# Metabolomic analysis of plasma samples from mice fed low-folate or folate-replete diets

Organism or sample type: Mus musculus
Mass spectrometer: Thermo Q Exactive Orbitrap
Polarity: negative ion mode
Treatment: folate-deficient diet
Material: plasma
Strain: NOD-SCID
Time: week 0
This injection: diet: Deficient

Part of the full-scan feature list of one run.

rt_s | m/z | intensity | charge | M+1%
329 | 283.802 | 7.5e4 | - | -
329 | 310.130 | 7.4e4 | - | -
329 | 174.955 | 5.5e4 | - | -
329 | 337.151 | 5.1e4 | - | -
330 | 134.865 | 5.4e5 | - | -
330 | 336.073 | 3.5e5 | 1 | 21
330 | 281.126 | 8.8e4 | - | -
330 | 150.023 | 7.7e4 | - | -
330 | 182.013 | 6.4e4 | - | -
330 | 215.129 | 6.3e4 | - | -
330 | 269.103 | 4.6e4 | - | -
330 | 74.025 | 4.6e4 | - | -
332 | 571.302 | 7.8e4 | - | -
333 | 292.141 | 1.9e5 | - | -
333 | 257.925 | 8.8e4 | - | -
333 | 173.057 | 5.7e4 | - | -
333 | 159.067 | 4.3e4 | - | -
333 | 461.161 | 4.0e4 | - | -
334 | 857.525 | 1.5e5 | - | -
334 | 199.073 | 1.2e5 | - | -
334 | 130.051 | 9.0e4 | - | -
334 | 100.986 | 7.8e4 | - | -
334 | 197.958 | 5.8e4 | - | -
335 | 200.062 | 2.7e5 | - | -
335 | 136.863 | 2.0e5 | - | -
335 | 180.034 | 1.4e5 | - | -
335 | 142.088 | 1.4e5 | - | -
335 | 465.305 | 1.4e5 | - | -
335 | 206.047 | 1.1e5 | - | -
335 | 833.523 | 1.0e5 | - | -
335 | 116.035 | 8.6e4 | - | -
335 | 859.539 | 7.0e4 | - | -
335 | 311.170 | 6.6e4 | - | -
335 | 239.093 | 6.2e4 | - | -
335 | 359.125 | 4.7e4 | - | -
336 | 886.560 | 3.8e5 | 1 | 40
336 | 103.015 | 3.6e5 | - | -
336 | 206.997 | 2.1e5 | - | -
336 | 168.050 | 1.7e5 | - | -
336 | 428.289 | 1.6e5 | - | -
336 | 243.124 | 1.3e5 | - | -
336 | 114.024 | 1.2e5 | - | -
336 | 265.148 | 1.2e5 | - | -
336 | 314.730 | 1.2e5 | - | -
336 | 227.794 | 1.1e5 | - | -
336 | 188.062 | 1.1e5 | - | -
336 | 883.540 | 6.5e4 | - | -
336 | 184.062 | 5.4e4 | - | -
336 | 224.093 | 5.3e4 | - | -
336 | 250.076 | 5.1e4 | - | -
336 | 377.143 | 4.9e4 | - | -
338 | 189.058 | 5.2e5 | - | -
338 | 130.082 | 1.8e5 | - | -
338 | 96.978 | 1.8e5 | - | -
338 | 419.012 | 1.3e5 | - | -
338 | 312.732 | 1.2e5 | - | -
338 | 191.020 | 1.1e5 | - | -
338 | 325.185 | 9.8e4 | - | -
338 | 861.556 | 9.5e4 | 1 | 69
338 | 229.049 | 8.7e4 | - | -
338 | 310.734 | 6.8e4 | - | -
338 | 342.135 | 6.4e4 | - | -
339 | 225.796 | 4.6e5 | - | -
339 | 231.049 | 2.6e5 | - | -
339 | 101.025 | 2.5e5 | - | -
339 | 258.079 | 1.8e5 | - | -
339 | 204.088 | 9.5e4 | - | -
339 | 146.061 | 9.2e4 | - | -
339 | 324.094 | 8.4e4 | - | -
339 | 386.183 | 7.0e4 | - | -
340 | 214.833 | 5.4e5 | - | -
340 | 348.953 | 4.9e5 | - | -
340 | 136.101 | 2.6e5 | - | -
340 | 826.741 | 2.4e5 | - | -
340 | 290.983 | 2.2e5 | - | -
340 | 297.047 | 1.7e5 | - | -
340 | 207.078 | 1.5e5 | - | -
340 | 347.957 | 1.4e5 | - | -
340 | 365.968 | 1.3e5 | - | -
340 | 236.106 | 1.3e5 | - | -
340 | 347.136 | 1.0e5 | - | -
340 | 303.766 | 8.6e4 | - | -
340 | 633.179 | 6.5e4 | - | -
341 | 221.801 | 5.5e5 | - | -
341 | 272.973 | 4.5e5 | - | -
341 | 366.964 | 4.0e5 | 1 | 14
341 | 230.053 | 1.4e5 | - | -
341 | 215.054 | 1.3e5 | - | -
341 | 387.151 | 1.2e5 | - | -
341 | 317.052 | 9.2e4 | - | -
341 | 858.529 | 8.3e4 | - | -
341 | 170.080 | 8.2e4 | - | -
342 | 161.046 | 3.8e5 | - | -
342 | 368.071 | 3.4e5 | - | -
342 | 71.014 | 2.9e5 | - | -
342 | 375.023 | 2.4e5 | - | -
342 | 216.831 | 2.2e5 | - | -
342 | 231.068 | 2.0e5 | - | -
342 | 113.025 | 2.0e5 | - | -
342 | 336.899 | 1.6e5 | - | -
342 | 162.023 | 1.2e5 | - | -
342 | 143.035 | 1.2e5 | - | -
342 | 346.149 | 7.8e4 | - | -
343 | 825.739 | 3.6e5 | - | -
343 | 190.051 | 2.5e5 | - | -
343 | 187.030 | 2.5e5 | - | -
343 | 186.974 | 2.4e5 | - | -
343 | 485.168 | 1.6e5 | - | -
343 | 131.085 | 1.1e5 | - | -
343 | 374.027 | 8.0e4 | - | -
344 | 114.024 | 4.0e5 | - | -
344 | 89.032 | 3.9e5 | - | -
344 | 465.056 | 3.3e5 | - | -
344 | 167.058 | 2.9e5 | - | -
344 | 304.053 | 2.3e5 | - | -
344 | 252.965 | 1.5e5 | - | -
344 | 283.164 | 1.5e5 | - | -
344 | 163.062 | 1.2e5 | - | -
346 | 89.015 | 5.4e5 | - | -
346 | 177.958 | 4.0e5 | - | -
346 | 116.935 | 3.7e5 | - | -
346 | 253.039 | 3.5e5 | - | -
346 | 289.986 | 3.5e5 | - | -
346 | 71.014 | 3.4e5 | - | -
346 | 324.167 | 3.3e5 | - | -
346 | 89.017 | 3.0e5 | - | -
346 | 211.009 | 1.8e5 | - | -
346 | 130.091 | 1.7e5 | - | -
347 | 89.034 | 3.8e5 | - | -
347 | 226.969 | 1.8e5 | - | -
347 | 291.097 | 1.4e5 | - | -
347 | 144.046 | 1.1e5 | - | -
347 | 130.126 | 9.3e4 | - | -
348 | 301.057 | 4.9e5 | - | -
348 | 192.002 | 3.0e5 | - | -
348 | 179.956 | 2.5e5 | - | -
348 | 203.869 | 1.6e5 | - | -
348 | 298.990 | 1.4e5 | - | -
348 | 172.019 | 1.2e5 | - | -
349 | 925.716 | 1.7e5 | - | -
349 | 205.868 | 1.5e5 | - | -
349 | 233.155 | 1.1e5 | - | -
349 | 117.056 | 8.3e4 | - | -
350 | 235.083 | 1.3e5 | - | -
350 | 223.040 | 1.0e5 | - | -
351 | 186.976 | 2.4e5 | - | -
351 | 186.037 | 1.9e5 | - | -
351 | 146.046 | 1.6e5 | - | -
351 | 166.051 | 1.3e5 | - | -
351 | 123.057 | 1.1e5 | - | -
351 | 270.102 | 8.3e4 | - | -
352 | 89.001 | 5.0e5 | - | -
352 | 89.030 | 4.7e5 | - | -
352 | 89.015 | 4.6e5 | - | -
352 | 261.079 | 1.4e5 | - | -
352 | 133.032 | 1.2e5 | - | -
354 | 297.048 | 1.4e5 | - | -
354 | 827.072 | 1.0e5 | - | -
355 | 245.115 | 2.0e5 | - | -
356 | 205.833 | 4.6e5 | - | -
356 | 292.767 | 1.9e5 | - | -
356 | 89.036 | 1.1e5 | - | -
356 | 200.105 | 1.1e5 | - | -
356 | 336.073 | 1.1e5 | - | -
356 | 697.485 | 8.9e4 | - | -
357 | 203.835 | 5.1e5 | - | -
357 | 207.830 | 1.8e5 | - | -
357 | 296.763 | 1.7e5 | - | -
357 | 184.098 | 7.7e4 | - | -
358 | 89.048 | 3.1e5 | - | -
358 | 294.766 | 2.3e5 | - | -
358 | 73.030 | 2.3e5 | - | -
358 | 151.040 | 1.8e5 | - | -
358 | 159.030 | 7.8e4 | - | -
358 | 264.161 | 7.5e4 | - | -
358 | 365.114 | 5.1e4 | - | -
358 | 158.127 | 4.3e4 | - | -
359 | 235.954 | 2.1e5 | - | -
359 | 159.887 | 1.7e5 | - | -
359 | 194.046 | 1.5e5 | - | -
359 | 146.025 | 5.1e4 | - | -
361 | 273.076 | 1.5e5 | - | -
361 | 161.885 | 8.9e4 | - | -
361 | 699.498 | 5.6e4 | - | -
361 | 764.569 | 4.5e4 | - | -
362 | 248.820 | 1.0e5 | - | -
362 | 239.854 | 6.1e4 | - | -
362 | 339.928 | 4.8e4 | - | -
362 | 252.816 | 4.6e4 | - | -
362 | 230.853 | 4.6e4 | - | -
362 | 365.092 | 4.5e4 | - | -
363 | 250.818 | 1.2e5 | - | -
363 | 152.919 | 1.1e5 | - | -
363 | 313.932 | 9.5e4 | - | -
363 | 248.974 | 6.2e4 | - | -
363 | 154.088 | 4.9e4 | - | -
364 | 263.078 | 8.5e4 | - | -
364 | 249.150 | 6.5e4 | - | -
364 | 90.954 | 5.6e4 | - | -
364 | 229.083 | 4.9e4 | - | -
